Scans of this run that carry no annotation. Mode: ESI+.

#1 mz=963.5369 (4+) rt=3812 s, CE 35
strong (>30%): 1892.059 1943.032 1949.083 1980.773
medium (5-30%): 934.023 1084.949 1918.190 1923.941 1943.981 1951.359 1957.395 1964.857 1970.729 1991.551 1993.155 1998.710
weak (<5%): 1036.807 1137.319 1207.422 1349.824 1952.228 1994.150

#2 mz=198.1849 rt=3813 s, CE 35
strong (>30%): 78.962 80.988 82.895 95.056 96.994 106.920 114.101 121.065 180.133
medium (5-30%): 67.073 93.018 99.871 109.050 111.133 125.121 128.062 135.032 139.142 151.916 156.023 157.031 163.170

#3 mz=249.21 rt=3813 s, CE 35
strong (>30%): 173.062
medium (5-30%): 117.056 174.999 199.885 231.116
weak (<5%): 151.015

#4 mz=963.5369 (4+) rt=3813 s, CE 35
strong (>30%): 1207.430 1985.446
medium (5-30%): 518.047 882.175 898.735 900.729 905.867 919.702 934.154 1037.093 1137.410 1195.770 1379.202 1889.612 1890.282 1901.344 1940.261 1950.691 1966.090 1969.787 1976.429 1983.578

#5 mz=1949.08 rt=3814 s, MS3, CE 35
strong (>30%): 1828.955 1872.267 1876.120 1908.557 1925.571 1929.243 1934.660
medium (5-30%): 1731.603 1739.017 1817.332 1846.436 1848.919 1859.061 1882.698 1895.806 1899.452 1905.214 1917.815 1936.122 1937.798 1942.615 1947.004

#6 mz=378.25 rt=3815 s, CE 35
strong (>30%): 253.025 284.230 325.279 342.878 360.273 361.039
medium (5-30%): 123.052 124.988 136.876 150.965 155.154 159.110 177.135 185.192 197.083 216.000 237.002 263.213 289.239 321.251 327.293 354.681

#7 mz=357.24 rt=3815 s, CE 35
strong (>30%): 339.202
weak (<5%): 215.042

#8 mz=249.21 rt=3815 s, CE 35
strong (>30%): 172.975 230.991
medium (5-30%): 100.973 109.057 114.994 151.022 193.051
weak (<5%): 191.080

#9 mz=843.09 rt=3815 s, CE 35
strong (>30%): 594.567 799.041 824.809 825.673
medium (5-30%): 465.054 486.065 518.447 542.122 552.046 639.192 728.349 779.030 783.256

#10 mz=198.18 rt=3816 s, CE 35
strong (>30%): 68.918 80.907 82.988 93.069 97.034 99.923 107.058 111.092 114.130 128.016 180.031
medium (5-30%): 94.902 108.986 109.999 123.106 125.026 139.047 142.019 156.206 156.876 162.827 180.925

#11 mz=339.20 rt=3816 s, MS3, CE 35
strong (>30%): 321.331
medium (5-30%): 146.772 281.362 295.246
weak (<5%): 121.074 161.129 245.149

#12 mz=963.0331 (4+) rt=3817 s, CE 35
strong (>30%): 1989.751 1993.465
medium (5-30%): 1784.589 1889.249 1916.206 1918.884 1962.538 1983.369 1987.168
weak (<5%): 1887.091

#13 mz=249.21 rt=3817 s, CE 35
strong (>30%): 172.956
medium (5-30%): 114.858 116.923 174.942 207.252 231.085

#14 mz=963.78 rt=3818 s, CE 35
strong (>30%): 862.882 900.555 919.605 934.163
medium (5-30%): 420.513 576.432 709.500 712.075 722.114 730.937 742.410 797.262 801.761 864.595 867.277 896.680 898.610 905.729 914.265 917.763
weak (<5%): 441.308 937.325

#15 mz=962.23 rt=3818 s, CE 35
strong (>30%): 670.042 832.015 878.677 917.851
medium (5-30%): 715.371

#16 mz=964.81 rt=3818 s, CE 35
strong (>30%): 934.970
medium (5-30%): 498.266 546.698 686.750 742.311 781.172 856.865 863.531 865.679 868.423 872.956 892.305 896.080 898.024 900.152 901.109 902.297 906.528 907.321 909.534 910.979 920.010

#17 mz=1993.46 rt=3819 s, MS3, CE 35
strong (>30%): 1959.131 1980.005
medium (5-30%): 1944.609 1953.914 1980.786
weak (<5%): 1969.690

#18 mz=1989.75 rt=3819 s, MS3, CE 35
strong (>30%): 1978.734 1986.428
medium (5-30%): 1853.003 1949.003 1951.821 1954.795 1967.866 1971.191 1979.884 1980.496

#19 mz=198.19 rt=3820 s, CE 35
strong (>30%): 68.939 80.890 92.985 94.925 96.921 106.983 120.863 163.148
medium (5-30%): 71.958 85.942 90.940 99.971 109.055 114.148 122.924 125.001 126.026 139.186 141.993 156.173 157.006
weak (<5%): 105.017

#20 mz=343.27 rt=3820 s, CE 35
strong (>30%): 325.253

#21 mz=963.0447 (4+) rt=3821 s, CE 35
strong (>30%): 1953.753
medium (5-30%): 900.312 905.905 919.682 934.007 1036.835 1137.448 1907.860 1938.338 1963.233 1966.879 1977.417 1979.927 1994.238 1995.463
weak (<5%): 1207.702 1900.870

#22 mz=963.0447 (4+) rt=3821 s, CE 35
strong (>30%): 1137.383 1838.190 1950.514 1972.480 1977.550 1984.152 1998.693
medium (5-30%): 862.985 905.885 933.712 934.350 1195.879 1206.983 1952.700 1965.922 1967.569 1970.905 1974.275 1981.195 1986.803 1989.411 1997.257

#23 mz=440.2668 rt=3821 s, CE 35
strong (>30%): 381.116 387.003 422.228 422.891
medium (5-30%): 147.136 163.098 190.095 251.244 259.256 308.360 317.329 319.304 320.163 351.109 357.275 362.199 369.293 379.357 380.235 399.217 405.049 426.361

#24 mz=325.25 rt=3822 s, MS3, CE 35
strong (>30%): 307.317
medium (5-30%): 109.433 125.009 129.038 137.097 143.198 169.136 183.024 185.181 187.107 194.961 196.992 207.174 223.368 247.003 269.285 281.282 282.675 289.510
weak (<5%): 156.961 211.134 255.144

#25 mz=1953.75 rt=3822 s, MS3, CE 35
strong (>30%): 1918.927 1947.327
medium (5-30%): 1844.644 1856.752 1875.089 1905.157 1939.069 1949.583
weak (<5%): 1911.526 1937.256

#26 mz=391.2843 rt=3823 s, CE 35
strong (>30%): 149.019 150.022 279.023 280.130 343.283 357.040 374.330
medium (5-30%): 112.966 139.022 144.953 159.052 163.210 167.005 169.140 176.924 226.268 248.235 281.309 314.699 327.383 345.827 375.109

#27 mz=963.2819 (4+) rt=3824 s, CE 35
strong (>30%): 1207.062 1973.959 1988.019
medium (5-30%): 913.544 933.809 1094.704 1137.238 1873.428 1905.680 1917.313 1947.551 1961.359 1962.008 1970.023 1972.775 1983.232 1983.945 1994.439 1995.804 1999.232
weak (<5%): 1968.130

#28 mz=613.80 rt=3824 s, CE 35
strong (>30%): 263.121 333.032 434.271 504.332 545.250 552.804 553.818 595.447 596.351
medium (5-30%): 237.059 243.305 293.158 385.174 397.231 423.499 433.323 510.210 524.036 555.118 571.926 577.450 578.493

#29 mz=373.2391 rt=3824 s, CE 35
strong (>30%): 355.194
medium (5-30%): 257.288 259.187 269.324 309.300 327.028 337.329 341.808 351.988 355.964
weak (<5%): 240.901 291.360 328.948 330.960 343.006

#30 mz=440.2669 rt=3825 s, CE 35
strong (>30%): 201.068 337.281 353.226 386.810 405.074 422.270 423.139
medium (5-30%): 153.168 196.979 239.231 252.991 254.834 278.209 307.342 322.207 379.051 389.221 391.182 392.089 394.301 408.758 431.849

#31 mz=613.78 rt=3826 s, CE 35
strong (>30%): 418.131 433.342 524.072 541.766 551.648 554.108 555.601 566.735 576.434 577.615 585.443 596.393
medium (5-30%): 253.219 263.143 296.263 461.487 525.439 536.610 552.977 564.823 568.609 578.432

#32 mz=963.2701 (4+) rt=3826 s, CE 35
strong (>30%): 1973.922 1989.301 1992.805
medium (5-30%): 905.637 919.651 929.476 934.125 1207.006 1868.698 1888.619 1919.490 1927.086 1949.767 1952.027 1964.711 1978.284 1981.538 1982.374 1990.444 1991.841 1993.660 1994.382

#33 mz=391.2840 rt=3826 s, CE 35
strong (>30%): 149.018 150.118 167.169 279.937 342.816
medium (5-30%): 112.946 139.100 150.938 167.916 181.041 193.022 279.197 295.992 314.992 332.049 334.869 336.989 357.214 358.220 361.122 374.085 375.062

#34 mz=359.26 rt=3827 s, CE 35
strong (>30%): 251.234 271.161 310.265 323.296 340.707
medium (5-30%): 133.020 135.043 187.233 213.194 233.087 240.174 267.207 276.141 279.149 283.188 286.994 292.187 306.285 308.044 314.228 315.062 317.977

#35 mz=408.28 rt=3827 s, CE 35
strong (>30%): 391.336
medium (5-30%): 139.110 154.924 159.044 161.038 169.093 239.082 270.104 302.989 304.981 329.200 331.104 336.805 355.423 359.294 361.989 365.235 372.326 373.211 380.032 385.932 399.780

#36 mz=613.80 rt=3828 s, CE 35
strong (>30%): 218.386 454.310 538.293
medium (5-30%): 524.088

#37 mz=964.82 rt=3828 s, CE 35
strong (>30%): 934.992
medium (5-30%): 398.059 410.919 549.425 615.291 634.648 646.783 829.577 854.175 882.844 901.846 912.407
weak (<5%): 468.247 899.019

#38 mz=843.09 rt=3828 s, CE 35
strong (>30%): 414.929 825.048
medium (5-30%): 283.695 414.302 565.431 742.381 767.594 826.717

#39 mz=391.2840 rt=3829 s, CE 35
strong (>30%): 148.943 166.936 261.110 279.006 280.025 343.070 374.215
medium (5-30%): 137.155 150.023 168.060 181.178 260.125 276.268 320.157 334.087 351.324 354.219 356.979 361.164 375.003 375.747 383.787

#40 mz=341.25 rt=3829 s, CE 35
strong (>30%): 323.209
medium (5-30%): 187.024
weak (<5%): 137.151 143.143 149.157 239.099

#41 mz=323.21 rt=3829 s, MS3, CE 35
strong (>30%): 154.775 165.006 197.202 247.112 305.401
medium (5-30%): 107.125 121.177 123.273 151.081 153.052 162.925 170.971 177.225 223.210 245.078 255.289 261.342 267.168 279.147 281.262 295.113 303.189

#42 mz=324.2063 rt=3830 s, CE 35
strong (>30%): 268.162

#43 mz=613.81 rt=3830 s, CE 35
strong (>30%): 366.172 433.385 441.366 454.058 530.253 541.419 551.846 554.917 559.011 568.964 592.271 595.416
medium (5-30%): 173.126 236.262 245.290 286.241 309.262 393.267 439.392 464.693 466.277 473.266

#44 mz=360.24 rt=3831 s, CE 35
strong (>30%): 342.198 343.084
medium (5-30%): 179.078 210.909 219.271 225.130 226.916 231.126 249.206 257.007 271.210 275.236 289.295 293.220 306.883 311.220 313.987 315.189 325.223 329.044 336.854
weak (<5%): 300.268

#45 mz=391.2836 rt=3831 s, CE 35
strong (>30%): 149.047 150.022 279.883 343.045 356.435 357.174 361.183 374.088 375.018
medium (5-30%): 123.036 142.968 164.894 167.113 167.804 171.042 173.113 180.919 221.240 260.884 279.025 313.174 351.325

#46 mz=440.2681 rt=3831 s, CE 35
strong (>30%): 191.143 233.142 252.884 331.101 380.437 387.031 390.817 391.456 394.323 404.237 405.417 421.439 422.364 423.414
medium (5-30%): 151.078 169.082 177.080 229.291 260.956 270.938 288.331 364.285

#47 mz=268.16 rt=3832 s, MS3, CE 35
strong (>30%): 212.037
medium (5-30%): 252.223

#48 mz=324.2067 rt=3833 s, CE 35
strong (>30%): 268.136

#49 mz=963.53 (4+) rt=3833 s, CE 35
strong (>30%): 900.438 1975.772
medium (5-30%): 905.514 919.380 934.152 1099.202 1137.537 1196.117 1207.382 1350.412 1802.244 1830.352 1857.741 1878.034 1902.213 1921.652 1962.411 1970.728 1972.951 1980.270 1987.731 1994.950

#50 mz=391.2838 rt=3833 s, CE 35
strong (>30%): 148.909 150.051 261.212 279.159 279.917 356.955 374.315 375.252
medium (5-30%): 138.959 151.086 166.997 179.001 214.838 260.260 289.211 290.222 304.225 314.658 325.192 350.994 361.259 382.846

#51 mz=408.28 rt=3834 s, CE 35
strong (>30%): 149.007 194.798 223.194 257.293 281.190 297.065 309.963 323.151 337.712 341.079 345.190 355.246 359.094 359.723 393.801
medium (5-30%): 300.699 309.156 348.040 363.142 373.100 380.288 382.051

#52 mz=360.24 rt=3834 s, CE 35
strong (>30%): 324.706 342.122 342.866
medium (5-30%): 155.032 190.938 197.044 203.248 225.123 247.193 251.179 256.191 265.263 289.321 293.267 307.194 311.149 314.264
weak (<5%): 107.047 161.100 266.301 309.324 317.343

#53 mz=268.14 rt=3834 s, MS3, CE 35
strong (>30%): 212.104
medium (5-30%): 252.160

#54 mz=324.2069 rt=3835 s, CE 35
strong (>30%): 268.239

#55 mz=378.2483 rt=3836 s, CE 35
strong (>30%): 288.850 342.847 360.257 361.057
medium (5-30%): 122.873 125.023 126.941 145.000 149.138 168.989 209.119 211.057 223.225 231.128 249.138 253.242 291.147 305.332 330.082 333.929 337.074 351.121

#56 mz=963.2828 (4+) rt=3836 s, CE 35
strong (>30%): 1137.271 1207.282 1880.813 1973.500 1978.495 1989.856 1996.474 1999.119
medium (5-30%): 900.561 906.088 919.290 933.943 1036.825 1902.466 1932.404 1953.989 1968.147 1969.907 1987.134 1989.100 1993.129 1995.192

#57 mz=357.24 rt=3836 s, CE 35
strong (>30%): 339.250
weak (<5%): 345.680

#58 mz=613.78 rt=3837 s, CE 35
strong (>30%): 273.262 367.305 553.478 563.304 567.162 575.273
medium (5-30%): 211.135 233.284 253.140 262.831 317.241 325.063 369.108 392.729 411.474 420.326 534.240 557.282 577.070 583.418 591.102 605.220

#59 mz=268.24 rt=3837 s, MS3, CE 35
strong (>30%): 212.073
medium (5-30%): 252.108

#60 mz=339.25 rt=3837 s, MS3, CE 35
strong (>30%): 321.382
medium (5-30%): 161.107 214.966 285.063
weak (<5%): 199.226 201.199 297.459

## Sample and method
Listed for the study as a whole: food metagenome, blank sample
Instrument: LTQ-FT (Thermo Fisher Scientific)
Sample: food: Yogurt; organism: food metagenome
Title: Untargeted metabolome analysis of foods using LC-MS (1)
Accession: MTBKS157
